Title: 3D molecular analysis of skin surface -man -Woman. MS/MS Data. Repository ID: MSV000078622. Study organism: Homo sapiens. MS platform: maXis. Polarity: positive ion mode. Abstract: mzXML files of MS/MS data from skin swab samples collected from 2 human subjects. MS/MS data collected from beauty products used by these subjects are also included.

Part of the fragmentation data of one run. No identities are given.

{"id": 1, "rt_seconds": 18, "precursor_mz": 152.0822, "x": [77.940, 104.019, 107.988, 110.013, 110.034, 110.976, 112.971, 119.019, 119.042, 120.031, 128.021, 128.970, 128.986, 131.009, 133.033, 146.993, 149.950, 150.057], "rel_int": [299, 286, 115, 235, 204, 299, 235, 999, 223, 325, 337, 248, 337, 305, 865, 255, 223, 331]}

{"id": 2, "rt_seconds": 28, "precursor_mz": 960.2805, "x": [180.133, 368.934, 383.088, 423.998, 428.821, 483.822, 600.311, 681.967, 728.746, 730.864, 769.894, 781.976, 785.892, 793.042, 794.774, 826.420, 829.867, 957.999], "rel_int": [725, 999, 921, 705, 725, 843, 686, 862, 627, 686, 666, 803, 784, 764, 607, 764, 705, 705]}

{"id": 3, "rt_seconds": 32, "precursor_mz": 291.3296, "x": [121.065, 123.052, 128.104, 139.040, 146.118, 160.134, 161.134, 163.199, 197.022, 221.972, 222.972, 244.104, 246.922, 266.874, 273.217, 277.112, 283.805, 289.216], "rel_int": [449, 573, 595, 415, 415, 999, 517, 359, 505, 415, 348, 438, 517, 404, 965, 606, 404, 348]}

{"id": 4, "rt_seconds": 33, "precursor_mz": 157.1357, "x": [93.044, 106.975, 110.070, 110.975, 113.964, 117.935, 121.992, 128.954, 130.968, 141.057, 141.093, 141.956, 155.048], "rel_int": [726, 817, 799, 672, 708, 999, 763, 509, 163, 817, 182, 763, 690]}

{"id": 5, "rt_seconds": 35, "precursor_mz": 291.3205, "x": [114.146, 122.857, 142.125, 159.962, 160.135, 172.867, 176.068, 220.950, 238.037, 244.975, 252.920, 268.205, 272.954, 273.217, 273.694, 276.053, 287.781], "rel_int": [506, 493, 547, 493, 999, 205, 739, 547, 506, 452, 520, 575, 383, 561, 68, 370, 465]}

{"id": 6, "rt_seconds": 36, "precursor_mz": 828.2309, "x": [157.084, 245.888, 263.918, 339.897, 361.902, 492.981, 527.875, 576.462, 605.955, 608.833, 655.971, 673.370, 708.887, 720.413, 825.986], "rel_int": [415, 230, 307, 277, 315, 261, 223, 200, 238, 254, 215, 330, 277, 261, 999]}

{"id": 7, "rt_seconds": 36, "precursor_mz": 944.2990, "x": [214.932, 302.155, 322.186, 354.896, 441.375, 464.051, 491.807, 497.777, 593.918, 636.851, 682.903, 714.966, 759.786, 774.273, 776.012, 801.412, 824.757, 851.703], "rel_int": [113, 113, 94, 716, 471, 528, 490, 339, 339, 886, 622, 584, 773, 999, 113, 490, 189, 641]}

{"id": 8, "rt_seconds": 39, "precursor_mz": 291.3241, "x": [101.869, 111.917, 116.993, 144.100, 160.134, 161.137, 183.115, 193.937, 203.021, 213.023, 231.087, 248.908, 252.889, 271.061, 273.056, 276.076, 289.214], "rel_int": [662, 561, 404, 404, 999, 370, 584, 550, 123, 292, 292, 449, 370, 359, 337, 483, 281]}

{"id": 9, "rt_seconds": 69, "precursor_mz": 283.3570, "x": [116.965, 126.098, 219.077, 239.162, 242.977, 246.932, 263.987, 265.055, 265.259, 268.150, 280.950, 281.114, 281.141, 281.244], "rel_int": [684, 260, 534, 698, 383, 397, 999, 493, 575, 534, 410, 410, 671, 397]}

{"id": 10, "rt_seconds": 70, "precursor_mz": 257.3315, "x": [117.931, 131.000, 131.016, 141.962, 171.164, 196.913, 196.975, 199.920, 216.979, 233.054, 239.145, 239.205, 245.933], "rel_int": [695, 781, 579, 999, 434, 593, 564, 318, 463, 492, 507, 536, 897]}

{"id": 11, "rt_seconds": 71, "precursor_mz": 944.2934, "x": [484.095, 498.755, 529.501, 587.479, 610.682, 634.595, 643.886, 660.184, 740.303, 789.837, 792.209, 810.117, 831.808, 853.855, 885.597, 899.631, 911.804], "rel_int": [473, 613, 648, 876, 578, 245, 263, 543, 473, 648, 999, 666, 315, 631, 280, 333, 368]}

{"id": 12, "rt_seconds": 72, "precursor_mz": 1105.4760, "x": [182.948, 183.099, 625.879, 872.866, 900.896, 922.010, 928.691, 943.971, 944.969, 964.332, 964.765, 986.703, 1001.898, 1006.652, 1010.361, 1013.278, 1041.009, 1062.969], "rel_int": [287, 999, 213, 296, 259, 240, 204, 278, 278, 379, 305, 490, 462, 222, 305, 453, 240, 250]}

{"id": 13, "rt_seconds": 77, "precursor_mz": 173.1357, "x": [95.975, 124.968, 130.009, 135.122, 138.960, 150.019, 153.970, 158.003], "rel_int": [545, 772, 863, 908, 954, 999, 908, 727]}

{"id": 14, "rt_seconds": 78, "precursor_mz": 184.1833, "x": [97.969, 113.964, 114.962, 123.006, 133.051, 141.958, 142.947, 143.059, 143.962, 145.106, 159.967, 159.973, 159.980, 163.111, 163.161, 166.993, 167.212, 169.126], "rel_int": [516, 244, 175, 260, 292, 999, 213, 276, 712, 191, 229, 197, 234, 239, 292, 340, 229, 191]}

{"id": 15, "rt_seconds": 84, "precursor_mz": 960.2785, "x": [193.107, 311.334, 349.249, 385.293, 391.771, 411.499, 534.728, 576.129, 576.884, 602.337, 629.913, 743.788, 783.030, 799.455, 816.705, 820.211, 855.966, 883.662], "rel_int": [559, 271, 491, 457, 914, 373, 626, 999, 660, 762, 525, 152, 339, 559, 389, 508, 423, 525]}

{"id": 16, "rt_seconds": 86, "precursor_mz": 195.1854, "x": [109.961, 131.002, 133.094, 167.974, 177.012, 178.934], "rel_int": [908, 999, 636, 617, 818, 545]}

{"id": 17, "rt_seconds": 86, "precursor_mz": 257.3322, "x": [167.145, 171.935, 210.932, 223.047, 226.959, 242.069, 255.245], "rel_int": [999, 581, 835, 309, 853, 981, 781]}

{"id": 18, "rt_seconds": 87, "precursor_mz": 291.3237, "x": [103.962, 112.119, 142.121, 148.001, 160.135, 166.996, 223.174, 231.033, 240.891, 244.054, 246.010, 251.161, 251.988, 252.952, 255.080, 273.145, 273.215, 289.209], "rel_int": [477, 477, 999, 451, 380, 310, 371, 442, 362, 292, 318, 460, 310, 345, 300, 548, 610, 460]}

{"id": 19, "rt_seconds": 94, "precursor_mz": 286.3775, "x": [111.081, 114.104, 118.964, 129.090, 137.111, 187.167, 192.985, 193.198, 194.003, 194.117, 202.995, 209.187, 221.901, 224.159, 233.206, 261.069, 268.258, 270.243], "rel_int": [671, 596, 611, 775, 611, 924, 626, 477, 492, 760, 999, 775, 492, 581, 581, 551, 492, 596]}

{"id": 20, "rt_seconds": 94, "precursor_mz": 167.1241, "x": [125.986, 126.951, 128.986, 134.953, 148.970, 149.968, 150.966, 156.004, 164.981], "rel_int": [962, 721, 943, 833, 611, 703, 814, 999, 240]}

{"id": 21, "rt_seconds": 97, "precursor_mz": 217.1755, "x": [114.010, 128.983, 144.974, 146.998, 166.033, 168.919, 170.994, 178.926, 193.005, 194.944, 197.972, 198.973, 199.926, 215.116], "rel_int": [583, 632, 632, 783, 999, 599, 766, 616, 749, 599, 500, 799, 832, 649]}

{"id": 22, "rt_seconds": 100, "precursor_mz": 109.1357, "x": [89.507, 89.622, 98.512, 99.511], "rel_int": [400, 60, 999, 480]}

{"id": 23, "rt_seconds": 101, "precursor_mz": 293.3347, "x": [139.037, 140.918, 148.936, 160.131, 165.058, 188.919, 202.907, 207.069, 254.867, 274.225, 274.947, 288.714], "rel_int": [208, 153, 287, 999, 198, 203, 109, 119, 193, 228, 168, 188]}

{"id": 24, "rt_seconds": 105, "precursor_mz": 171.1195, "x": [108.001, 149.092, 152.100, 152.967, 157.087, 169.108], "rel_int": [678, 839, 571, 928, 999, 696]}

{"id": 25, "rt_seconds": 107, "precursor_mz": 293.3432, "x": [115.053, 115.962, 123.043, 139.037, 140.109, 160.137, 161.133, 165.053, 177.007, 181.088, 182.886, 227.025, 237.120, 244.919, 254.880, 263.015, 273.216, 274.231], "rel_int": [434, 445, 510, 478, 489, 999, 500, 380, 467, 380, 445, 500, 369, 532, 456, 380, 912, 478]}

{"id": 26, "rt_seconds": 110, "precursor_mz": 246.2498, "x": [93.110, 97.994, 144.017, 180.005, 182.047, 187.096, 188.023, 198.138, 205.033, 206.920, 211.079, 212.936, 220.965, 225.006, 226.106], "rel_int": [59, 464, 500, 631, 393, 999, 631, 738, 381, 369, 297, 595, 381, 369, 654]}

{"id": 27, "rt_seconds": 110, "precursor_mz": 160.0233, "x": [97.967, 113.965, 114.008, 116.112, 118.084, 119.063, 121.968, 130.964, 139.966, 141.959, 142.966, 158.003, 158.100], "rel_int": [725, 410, 368, 431, 494, 515, 473, 515, 568, 999, 179, 389, 526]}

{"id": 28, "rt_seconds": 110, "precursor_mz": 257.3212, "x": [146.998, 174.990, 177.044, 210.118, 215.017, 225.185, 232.016, 237.035, 240.148], "rel_int": [999, 432, 567, 880, 492, 716, 701, 417, 551]}

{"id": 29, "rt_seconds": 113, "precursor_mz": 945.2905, "x": [223.100, 388.894, 504.092, 546.915, 559.088, 627.238, 644.845, 707.311, 732.953, 738.864, 742.990, 762.913, 805.914, 922.516, 923.000, 928.575, 942.944, 943.690], "rel_int": [898, 632, 775, 632, 999, 632, 653, 469, 571, 877, 530, 265, 714, 612, 653, 204, 938, 510]}

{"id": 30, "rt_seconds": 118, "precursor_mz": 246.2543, "x": [204.925, 206.083, 229.011], "rel_int": [859, 279, 999]}
